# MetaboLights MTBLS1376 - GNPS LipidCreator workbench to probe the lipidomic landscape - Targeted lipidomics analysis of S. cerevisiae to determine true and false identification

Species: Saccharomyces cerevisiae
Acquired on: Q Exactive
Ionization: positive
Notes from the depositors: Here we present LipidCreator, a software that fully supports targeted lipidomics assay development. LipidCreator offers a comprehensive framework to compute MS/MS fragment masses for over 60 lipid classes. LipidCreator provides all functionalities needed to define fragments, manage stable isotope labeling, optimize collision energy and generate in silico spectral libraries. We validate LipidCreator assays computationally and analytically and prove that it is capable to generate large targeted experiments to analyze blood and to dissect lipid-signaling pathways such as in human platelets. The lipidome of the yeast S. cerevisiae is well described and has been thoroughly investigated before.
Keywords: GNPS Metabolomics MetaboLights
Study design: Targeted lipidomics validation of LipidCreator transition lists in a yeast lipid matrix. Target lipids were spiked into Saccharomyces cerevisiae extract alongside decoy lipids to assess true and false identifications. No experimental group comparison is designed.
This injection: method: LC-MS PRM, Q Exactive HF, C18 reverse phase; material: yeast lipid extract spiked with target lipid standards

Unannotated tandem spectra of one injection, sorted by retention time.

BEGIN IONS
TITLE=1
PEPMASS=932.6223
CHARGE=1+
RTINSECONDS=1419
211.943 100
211.931 53
633.573 41
211.908 34
632.566 25
604.537 25
605.539 20
661.604 20
211.955 17
577.510 11
END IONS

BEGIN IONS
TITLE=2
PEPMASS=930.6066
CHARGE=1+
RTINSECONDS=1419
631.566 100
603.534 46
659.597 44
575.503 31
547.471 9
519.441 5
265.253 3
END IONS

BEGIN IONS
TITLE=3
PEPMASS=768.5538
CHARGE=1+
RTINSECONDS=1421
495.441 100
467.408 40
551.503 32
579.534 20
712.972 12
240.008 6
136.947 6
77.946 5
712.908 5
66.949 5
END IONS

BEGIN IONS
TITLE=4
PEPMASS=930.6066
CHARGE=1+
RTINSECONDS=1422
631.566 100
603.535 43
659.598 42
575.503 26
633.581 9
629.551 8
573.492 5
712.807 4
601.519 4
547.472 4
END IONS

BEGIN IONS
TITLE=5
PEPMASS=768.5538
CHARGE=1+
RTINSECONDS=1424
495.440 100
467.410 33
712.920 20
551.503 20
579.533 7
506.274 5
290.925 5
360.380 5
320.661 5
364.767 5
END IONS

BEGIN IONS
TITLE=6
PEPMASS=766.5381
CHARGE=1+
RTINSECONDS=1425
211.903 100
493.424 22
495.441 21
211.916 21
211.943 20
211.934 20
211.925 19
211.951 17
467.408 9
211.960 6
END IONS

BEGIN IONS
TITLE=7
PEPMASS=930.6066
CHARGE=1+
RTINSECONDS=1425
631.566 100
659.598 51
603.534 41
575.504 27
573.487 17
633.579 9
713.015 7
657.578 6
712.956 6
498.233 6
END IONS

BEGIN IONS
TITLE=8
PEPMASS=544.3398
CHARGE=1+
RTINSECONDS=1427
211.903 100
211.937 30
211.918 29
211.928 28
211.947 28
211.955 18
211.964 6
504.068 5
521.819 5
148.134 5
END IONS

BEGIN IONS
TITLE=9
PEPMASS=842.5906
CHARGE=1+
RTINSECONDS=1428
211.911 100
211.895 65
211.942 46
211.933 44
211.951 36
211.922 35
211.883 8
622.935 8
78.088 6
344.259 6
END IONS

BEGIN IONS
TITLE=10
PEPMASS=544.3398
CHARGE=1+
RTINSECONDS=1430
211.768 100
211.755 34
68.017 6
151.981 5
174.998 5
345.039 5
523.398 5
79.986 4
74.021 4
73.955 4
END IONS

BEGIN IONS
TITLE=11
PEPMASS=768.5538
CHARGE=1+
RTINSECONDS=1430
495.440 100
467.409 31
712.703 11
551.503 10
579.531 9
178.094 7
71.046 6
338.964 6
716.250 6
648.654 6
END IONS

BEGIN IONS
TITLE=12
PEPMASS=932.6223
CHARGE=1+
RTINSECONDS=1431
211.945 100
211.933 58
211.911 49
211.957 32
211.891 14
521.457 10
661.611 8
360.918 7
687.624 7
217.882 6
END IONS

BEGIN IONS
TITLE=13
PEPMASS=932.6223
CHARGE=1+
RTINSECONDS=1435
661.613 100
633.581 51
547.472 36
575.503 30
659.597 16
605.549 13
577.518 13
631.565 12
521.456 11
687.629 9
END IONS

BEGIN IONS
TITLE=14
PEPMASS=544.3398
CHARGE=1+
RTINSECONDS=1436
211.767 100
211.754 15
67.918 4
247.984 4
349.672 4
57.070 3
331.029 3
59.955 3
END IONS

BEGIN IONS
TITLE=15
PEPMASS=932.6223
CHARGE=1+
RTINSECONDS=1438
661.612 100
633.581 46
547.472 37
575.503 34
519.441 10
603.535 8
689.644 7
631.566 5
605.550 5
577.519 4
END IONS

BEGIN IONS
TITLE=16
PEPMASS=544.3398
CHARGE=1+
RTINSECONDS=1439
211.913 100
211.896 71
211.936 53
211.945 53
211.925 41
211.955 34
211.966 11
168.869 9
470.189 7
427.212 7
END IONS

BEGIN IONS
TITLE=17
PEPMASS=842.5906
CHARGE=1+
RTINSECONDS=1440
211.900 100
211.915 54
211.936 40
211.945 38
211.926 36
211.954 23
211.891 16
211.964 9
443.315 6
623.779 6
END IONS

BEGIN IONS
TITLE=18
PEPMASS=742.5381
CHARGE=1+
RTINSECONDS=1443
211.913 100
211.898 44
211.945 42
546.789 38
211.936 34
211.954 28
211.925 27
528.776 23
211.964 18
211.887 8
END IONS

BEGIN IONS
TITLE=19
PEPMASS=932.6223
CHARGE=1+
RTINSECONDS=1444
661.612 100
633.581 38
547.472 34
575.503 30
211.909 17
519.441 12
603.536 9
211.935 9
211.944 9
689.644 9
END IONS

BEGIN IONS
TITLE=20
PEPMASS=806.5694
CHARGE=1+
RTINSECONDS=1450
211.909 100
211.942 34
211.933 29
211.951 26
211.894 17
211.922 16
211.961 8
211.883 7
281.323 5
456.159 5
END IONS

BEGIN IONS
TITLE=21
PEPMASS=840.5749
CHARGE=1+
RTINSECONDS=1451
211.903 100
211.939 44
211.929 34
211.948 32
211.917 26
211.957 12
211.876 5
523.571 5
563.224 5
387.458 5
END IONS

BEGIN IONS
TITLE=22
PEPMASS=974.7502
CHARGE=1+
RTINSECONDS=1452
211.909 100
211.945 59
211.935 58
211.891 35
211.923 28
211.954 27
211.879 8
861.100 6
497.457 6
68.977 5
END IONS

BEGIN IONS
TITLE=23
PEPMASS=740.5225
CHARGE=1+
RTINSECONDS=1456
211.913 100
211.897 66
211.944 43
211.924 35
211.935 35
211.953 31
467.407 11
211.961 9
350.829 7
93.956 6
END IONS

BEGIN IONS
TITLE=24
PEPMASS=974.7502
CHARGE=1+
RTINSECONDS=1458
703.660 100
575.504 42
675.629 39
712.080 23
547.472 13
440.017 6
155.192 6
265.274 6
76.976 6
174.855 6
END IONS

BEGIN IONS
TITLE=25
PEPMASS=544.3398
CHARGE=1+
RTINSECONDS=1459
211.906 100
211.944 53
211.934 45
211.953 33
211.922 24
211.965 10
317.060 6
273.068 5
120.877 5
144.886 4
END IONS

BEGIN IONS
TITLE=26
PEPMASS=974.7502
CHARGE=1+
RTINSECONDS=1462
703.659 100
575.503 47
675.628 33
547.472 29
561.487 6
689.643 3
237.221 2
717.674 2
END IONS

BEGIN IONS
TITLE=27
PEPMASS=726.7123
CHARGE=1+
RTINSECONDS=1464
211.946 100
211.934 78
680.722 28
590.752 9
582.077 7
688.734 7
271.710 7
121.870 6
119.913 6
288.905 6
END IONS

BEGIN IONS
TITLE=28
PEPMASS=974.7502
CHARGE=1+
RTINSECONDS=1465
703.659 100
575.503 47
675.628 37
547.472 29
561.488 7
689.643 4
717.676 3
713.275 2
237.222 2
END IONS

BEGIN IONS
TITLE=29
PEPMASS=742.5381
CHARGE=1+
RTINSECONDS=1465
211.938 100
211.951 96
546.790 26
528.777 14
405.721 9
533.725 7
208.969 7
91.868 7
319.769 6
121.997 6
END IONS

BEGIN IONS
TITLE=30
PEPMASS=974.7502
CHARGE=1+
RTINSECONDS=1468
703.659 100
575.503 47
675.628 35
547.472 24
561.487 8
713.270 4
689.643 4
717.673 3
677.639 2
END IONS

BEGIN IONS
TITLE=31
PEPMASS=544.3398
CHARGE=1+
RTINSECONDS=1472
211.769 100
211.756 58
236.932 6
214.750 5
73.975 5
84.899 5
END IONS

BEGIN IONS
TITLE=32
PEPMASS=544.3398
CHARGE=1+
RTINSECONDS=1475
211.770 100
211.757 87
71.033 7
257.227 6
279.864 6
53.962 5
END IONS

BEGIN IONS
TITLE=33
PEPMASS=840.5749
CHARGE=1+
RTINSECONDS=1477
211.909 100
211.945 61
211.935 57
211.892 38
211.923 33
211.955 25
575.119 7
537.392 7
407.075 6
332.988 6
END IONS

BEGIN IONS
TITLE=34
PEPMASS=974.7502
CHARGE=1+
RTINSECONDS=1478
211.934 100
211.945 86
211.916 49
211.895 47
211.960 12
430.911 7
638.747 7
131.823 6
101.852 6
277.783 6
END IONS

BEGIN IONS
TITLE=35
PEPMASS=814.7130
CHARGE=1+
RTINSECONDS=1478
184.073 100
169.967 32
396.660 29
796.218 29
260.887 29
154.802 27
234.037 26
135.961 25
57.045 25
END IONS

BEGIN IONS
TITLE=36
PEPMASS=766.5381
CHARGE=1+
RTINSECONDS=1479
211.946 100
211.934 66
211.925 16
211.900 12
495.442 6
336.746 6
73.904 6
350.357 5
714.412 5
57.979 5
END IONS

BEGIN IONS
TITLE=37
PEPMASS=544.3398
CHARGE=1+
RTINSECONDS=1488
211.768 100
211.755 73
389.896 6
77.040 5
130.154 5
300.199 5
END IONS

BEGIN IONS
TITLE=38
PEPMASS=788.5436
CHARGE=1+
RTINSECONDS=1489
211.945 100
211.932 58
628.748 23
571.916 6
560.763 6
377.034 6
370.850 6
446.323 6
192.929 6
458.696 5
END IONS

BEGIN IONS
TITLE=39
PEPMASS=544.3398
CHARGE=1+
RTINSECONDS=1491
211.758 100
211.771 39
441.530 6
434.867 5
122.117 5
239.090 5
255.126 5
85.023 4
END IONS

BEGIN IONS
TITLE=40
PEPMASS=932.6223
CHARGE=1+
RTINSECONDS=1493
211.906 100
211.945 60
211.935 55
211.922 26
211.955 25
211.889 21
924.242 7
211.968 7
539.185 7
384.022 6
END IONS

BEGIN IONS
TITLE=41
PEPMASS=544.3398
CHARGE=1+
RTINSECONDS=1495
211.759 100
211.772 20
70.991 4
306.379 4
317.102 4
377.093 4
184.021 4
265.242 4
447.107 4
END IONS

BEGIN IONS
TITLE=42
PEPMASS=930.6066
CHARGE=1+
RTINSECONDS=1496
211.939 100
211.906 64
211.950 43
211.927 33
211.885 10
211.965 8
292.912 7
748.726 7
255.297 6
505.304 6
END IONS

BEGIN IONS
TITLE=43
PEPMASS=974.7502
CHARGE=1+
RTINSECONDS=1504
211.936 100
430.913 21
211.949 19
362.926 9
450.793 6
77.894 4
454.788 4
226.951 4
715.912 4
94.014 4
END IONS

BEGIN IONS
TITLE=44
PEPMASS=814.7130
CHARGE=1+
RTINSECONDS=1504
184.074 100
560.381 58
676.339 54
419.328 53
446.873 50
257.729 47
102.919 43
END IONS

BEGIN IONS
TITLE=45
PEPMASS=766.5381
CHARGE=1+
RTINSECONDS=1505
211.945 100
211.932 53
573.847 7
243.152 6
630.727 6
410.783 6
135.098 6
254.206 6
83.983 6
301.250 5
END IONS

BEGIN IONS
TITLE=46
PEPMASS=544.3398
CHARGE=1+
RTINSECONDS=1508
211.907 100
211.946 71
211.936 69
211.923 35
211.958 29
211.889 27
501.678 8
118.971 7
180.896 7
67.092 6
END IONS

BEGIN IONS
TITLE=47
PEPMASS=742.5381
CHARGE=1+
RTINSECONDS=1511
211.907 100
211.947 82
211.937 82
211.924 35
211.958 25
211.889 21
261.198 8
606.744 7
695.955 7
520.451 7
END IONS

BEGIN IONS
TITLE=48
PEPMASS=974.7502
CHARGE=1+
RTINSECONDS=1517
211.933 100
430.912 40
211.946 36
362.926 23
498.901 8
453.541 6
471.526 6
238.230 6
88.999 5
932.505 5
END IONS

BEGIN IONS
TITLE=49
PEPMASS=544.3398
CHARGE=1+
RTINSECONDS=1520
211.937 100
211.949 74
505.905 7
411.422 7
460.690 7
55.069 7
104.006 6
188.114 6
END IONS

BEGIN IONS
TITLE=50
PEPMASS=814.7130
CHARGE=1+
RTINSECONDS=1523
184.073 100
625.485 52
70.950 50
256.907 49
299.993 47
63.893 46
201.150 45
END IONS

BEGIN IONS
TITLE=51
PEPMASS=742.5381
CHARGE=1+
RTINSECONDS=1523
211.947 100
211.934 55
382.872 6
212.114 6
136.896 6
510.215 5
109.006 5
103.126 5
439.525 5
305.901 5
END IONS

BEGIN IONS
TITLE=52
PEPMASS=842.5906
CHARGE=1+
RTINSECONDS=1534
211.935 100
211.948 58
132.122 7
830.684 6
78.064 6
234.240 6
379.424 6
239.190 6
280.756 5
152.102 5
END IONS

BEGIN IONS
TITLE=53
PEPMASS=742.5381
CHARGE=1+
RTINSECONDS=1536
211.944 100
211.931 13
526.332 4
194.138 4
422.478 4
163.812 4
123.094 3
133.094 3
END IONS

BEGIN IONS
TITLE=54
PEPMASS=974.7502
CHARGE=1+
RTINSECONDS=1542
211.937 100
430.913 42
362.926 26
498.902 13
226.951 5
623.915 4
536.306 4
566.886 4
621.410 3
287.356 3
END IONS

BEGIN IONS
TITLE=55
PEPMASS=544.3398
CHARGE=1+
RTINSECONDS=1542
211.766 100
211.753 41
440.075 6
74.105 5
154.986 5
442.713 5
127.100 5
317.097 5
72.887 5
72.977 5
END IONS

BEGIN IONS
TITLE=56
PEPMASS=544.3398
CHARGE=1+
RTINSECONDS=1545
211.944 100
211.931 18
521.384 5
81.068 5
79.895 4
129.114 4
445.376 4
END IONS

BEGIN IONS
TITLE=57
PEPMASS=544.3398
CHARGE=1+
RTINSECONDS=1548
211.762 100
211.750 14
68.018 4
148.809 4
383.774 4
151.099 4
433.266 3
88.889 3
74.036 3
145.857 3
END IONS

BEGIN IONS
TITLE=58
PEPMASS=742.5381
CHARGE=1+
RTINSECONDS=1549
211.934 100
211.947 67
269.982 6
56.974 5
56.037 5
END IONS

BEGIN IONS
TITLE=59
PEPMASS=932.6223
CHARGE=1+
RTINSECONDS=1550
211.944 100
211.931 83
432.806 7
553.214 7
65.968 7
700.342 7
157.035 7
354.842 6
68.011 6
171.879 6
END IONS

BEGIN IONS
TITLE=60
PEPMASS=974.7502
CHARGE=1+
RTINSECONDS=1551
430.913 100
362.926 42
498.900 24
226.951 13
713.077 12
566.888 8
899.915 7
622.785 7
632.882 6
139.913 6
END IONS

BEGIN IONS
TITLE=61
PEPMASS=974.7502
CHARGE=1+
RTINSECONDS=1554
211.940 100
430.914 67
362.926 38
498.902 23
226.952 18
211.928 17
566.889 8
925.141 5
179.908 4
265.072 4
END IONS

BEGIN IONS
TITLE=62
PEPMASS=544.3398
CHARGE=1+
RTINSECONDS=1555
211.754 100
211.767 57
489.170 6
193.853 5
467.215 5
74.064 5
212.839 5
54.931 5
56.004 5
75.018 4
END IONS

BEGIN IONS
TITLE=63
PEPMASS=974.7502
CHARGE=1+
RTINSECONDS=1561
430.914 100
362.927 53
498.900 33
226.952 32
566.889 12
595.484 8
656.773 7
294.939 7
255.275 6
507.370 6
END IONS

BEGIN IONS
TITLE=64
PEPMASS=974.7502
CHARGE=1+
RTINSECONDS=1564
430.913 100
362.926 52
498.902 31
226.952 26
713.072 15
566.888 9
294.939 7
713.135 6
923.792 6
724.224 5
END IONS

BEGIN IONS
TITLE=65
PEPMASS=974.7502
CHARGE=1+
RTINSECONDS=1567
211.936 100
430.914 70
362.926 40
498.901 25
226.952 17
737.836 5
746.116 4
754.800 4
622.781 4
552.398 4
END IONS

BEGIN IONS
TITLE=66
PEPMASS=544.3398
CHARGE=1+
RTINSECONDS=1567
211.757 100
211.769 13
345.107 5
71.053 4
483.034 4
497.481 4
166.136 4
391.737 4
133.838 4
173.195 3
END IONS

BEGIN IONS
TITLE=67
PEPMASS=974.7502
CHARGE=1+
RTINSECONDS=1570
430.913 100
362.926 46
498.901 29
226.952 25
712.709 12
566.888 10
690.769 7
547.489 6
307.000 6
430.474 6
END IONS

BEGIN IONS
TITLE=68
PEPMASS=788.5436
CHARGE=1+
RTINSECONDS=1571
211.933 100
628.750 19
516.820 18
211.946 15
696.739 8
584.806 6
90.977 5
226.952 5
332.388 4
78.071 4
END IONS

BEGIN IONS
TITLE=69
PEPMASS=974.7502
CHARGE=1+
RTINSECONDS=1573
430.914 100
362.926 44
498.900 27
226.952 20
713.091 12
690.774 8
566.889 7
839.337 5
405.804 5
610.908 5
END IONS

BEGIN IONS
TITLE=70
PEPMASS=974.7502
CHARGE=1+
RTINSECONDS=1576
430.913 100
362.926 41
498.899 30
226.951 15
566.886 15
712.665 14
791.367 6
868.680 5
488.319 5
187.193 5
END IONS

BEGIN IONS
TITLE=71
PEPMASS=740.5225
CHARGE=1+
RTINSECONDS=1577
211.934 100
211.947 26
226.951 6
530.701 6
350.286 5
297.081 5
635.937 5
283.978 5
334.155 5
335.767 5
END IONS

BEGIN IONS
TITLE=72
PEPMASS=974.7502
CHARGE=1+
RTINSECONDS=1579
430.914 100
362.926 56
498.901 28
226.952 18
566.888 10
712.586 8
712.526 7
294.939 7
447.121 5
365.440 5
END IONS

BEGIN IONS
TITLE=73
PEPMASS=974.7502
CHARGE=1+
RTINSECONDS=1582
430.913 100
362.926 59
498.901 31
226.952 19
711.888 12
566.889 9
294.940 5
539.318 5
711.949 5
88.884 5
END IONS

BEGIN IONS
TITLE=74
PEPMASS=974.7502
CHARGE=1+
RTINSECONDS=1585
430.913 100
362.926 55
498.900 29
226.952 21
566.888 14
712.685 14
724.763 5
322.363 4
604.010 4
604.656 4
END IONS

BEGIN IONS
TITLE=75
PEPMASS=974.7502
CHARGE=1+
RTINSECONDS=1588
430.914 100
362.926 41
498.901 25
226.952 19
566.887 15
713.241 6
158.964 6
90.977 5
422.310 5
389.200 5
END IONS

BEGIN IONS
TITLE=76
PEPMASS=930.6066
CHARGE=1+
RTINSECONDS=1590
211.941 100
211.928 51
680.739 16
770.692 10
226.951 8
743.121 5
763.341 5
342.108 5
158.964 5
356.694 5
END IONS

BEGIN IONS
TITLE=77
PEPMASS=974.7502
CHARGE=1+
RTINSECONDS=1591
211.936 100
430.914 84
362.926 53
226.952 40
498.901 37
566.889 7
690.772 7
294.939 5
971.277 4
593.119 4
END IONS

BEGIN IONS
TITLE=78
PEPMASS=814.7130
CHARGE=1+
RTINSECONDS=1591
226.951 100
158.964 73
73.960 64
467.799 63
709.978 62
572.154 60
END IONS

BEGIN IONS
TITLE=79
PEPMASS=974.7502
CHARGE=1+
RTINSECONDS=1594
430.914 100
362.926 42
498.901 31
226.952 22
566.888 15
712.719 7
690.769 7
712.660 4
656.777 4
905.744 4
END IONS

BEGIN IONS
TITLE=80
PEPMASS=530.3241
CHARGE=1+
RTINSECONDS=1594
211.939 100
359.206 29
485.348 22
177.112 7
291.232 6
133.086 5
73.029 5
89.060 5
66.920 4
381.414 4
END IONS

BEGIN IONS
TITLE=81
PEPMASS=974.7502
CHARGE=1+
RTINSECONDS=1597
430.914 100
362.926 53
498.903 32
566.888 20
226.951 19
713.081 7
294.939 4
85.927 4
912.159 4
77.076 3
END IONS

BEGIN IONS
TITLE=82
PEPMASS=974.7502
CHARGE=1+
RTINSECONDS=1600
430.914 100
362.926 42
226.952 28
498.901 23
566.888 19
712.645 13
294.939 4
581.790 4
90.977 3
323.403 3
END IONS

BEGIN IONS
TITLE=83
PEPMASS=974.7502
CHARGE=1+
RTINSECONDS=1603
430.913 100
362.926 66
498.900 30
226.952 27
566.887 18
712.531 12
294.939 5
748.307 4
90.977 4
630.092 4
END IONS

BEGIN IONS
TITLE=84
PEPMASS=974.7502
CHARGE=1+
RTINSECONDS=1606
430.913 100
362.926 42
498.901 25
226.952 25
566.890 17
712.303 12
656.776 5
430.946 4
916.719 4
90.977 3
END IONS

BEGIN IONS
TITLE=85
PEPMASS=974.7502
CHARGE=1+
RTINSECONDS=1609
430.913 100
362.926 47
498.900 26
226.952 24
566.888 13
712.708 6
294.939 5
158.964 3
185.895 3
90.977 3
END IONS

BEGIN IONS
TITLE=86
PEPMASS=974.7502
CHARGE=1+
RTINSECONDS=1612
430.914 100
362.926 51
498.900 28
226.951 27
566.888 21
713.256 10
690.769 5
294.939 5
232.826 4
825.007 3
END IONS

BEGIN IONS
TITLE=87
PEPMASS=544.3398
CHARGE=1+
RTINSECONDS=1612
211.763 100
211.750 19
368.688 5
70.945 5
137.966 4
492.071 4
67.976 4
86.051 4
141.106 4
88.936 3
END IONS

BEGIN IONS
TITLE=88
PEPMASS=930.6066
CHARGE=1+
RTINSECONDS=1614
211.941 100
211.929 17
680.742 9
226.951 7
770.684 7
158.964 5
488.110 5
595.533 5
709.701 5
182.002 5
END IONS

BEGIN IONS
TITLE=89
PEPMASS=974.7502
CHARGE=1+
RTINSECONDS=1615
430.913 100
362.926 50
211.942 38
211.929 34
226.951 30
498.901 29
566.887 17
294.939 6
90.977 4
656.774 4
END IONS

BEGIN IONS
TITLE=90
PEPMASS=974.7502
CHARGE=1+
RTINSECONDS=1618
430.914 100
362.926 58
498.900 40
226.951 25
566.888 12
712.712 10
656.772 7
690.775 4
294.939 4
724.767 4
END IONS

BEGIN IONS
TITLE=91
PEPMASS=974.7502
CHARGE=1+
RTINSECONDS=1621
430.914 100
362.926 49
498.901 32
226.951 26
566.888 19
294.939 7
713.099 4
634.873 3
158.964 3
90.977 3
END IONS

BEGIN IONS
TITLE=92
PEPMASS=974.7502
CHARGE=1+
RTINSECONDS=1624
430.914 100
362.926 43
498.901 29
226.951 24
566.889 14
294.938 7
634.874 6
724.764 5
158.964 5
712.154 2
END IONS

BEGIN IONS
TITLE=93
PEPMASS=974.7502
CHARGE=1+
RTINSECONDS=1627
430.914 100
362.926 54
226.951 32
498.901 30
566.889 18
158.964 6
634.876 6
294.939 6
702.862 4
90.977 3
END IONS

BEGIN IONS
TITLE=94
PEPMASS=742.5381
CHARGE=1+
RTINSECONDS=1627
211.945 100
211.933 83
211.908 33
226.951 10
640.615 7
122.124 6
262.937 6
167.107 6
280.138 5
399.897 5
END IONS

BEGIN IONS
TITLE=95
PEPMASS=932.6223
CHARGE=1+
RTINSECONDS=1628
211.932 100
211.944 75
211.912 37
211.891 33
226.952 32
158.964 11
588.422 6
602.386 6
359.421 6
481.200 6
END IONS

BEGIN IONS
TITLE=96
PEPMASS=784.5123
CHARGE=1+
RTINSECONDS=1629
226.951 100
158.964 42
90.977 28
712.429 20
550.089 5
240.834 5
594.840 5
184.122 4
58.910 4
60.915 4
END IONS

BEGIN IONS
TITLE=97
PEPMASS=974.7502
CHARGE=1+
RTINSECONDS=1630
430.914 100
362.926 54
226.951 35
498.901 30
566.889 18
634.877 6
158.964 6
294.939 6
90.977 5
702.863 4
END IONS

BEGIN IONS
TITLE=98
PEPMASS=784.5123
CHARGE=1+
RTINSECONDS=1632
226.951 100
158.964 47
90.977 34
712.843 21
362.926 8
662.827 7
207.998 6
608.758 6
362.691 5
214.969 5
END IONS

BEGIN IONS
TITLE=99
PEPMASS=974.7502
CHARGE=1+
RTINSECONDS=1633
430.913 100
362.926 44
498.901 31
690.771 23
226.951 22
724.765 21
656.779 19
566.887 15
758.756 7
712.733 6
END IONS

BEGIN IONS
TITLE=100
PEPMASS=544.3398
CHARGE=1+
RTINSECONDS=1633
211.937 100
211.904 69
211.949 47
211.925 44
211.886 13
211.962 7
251.278 6
257.124 6
355.686 6
360.113 5
END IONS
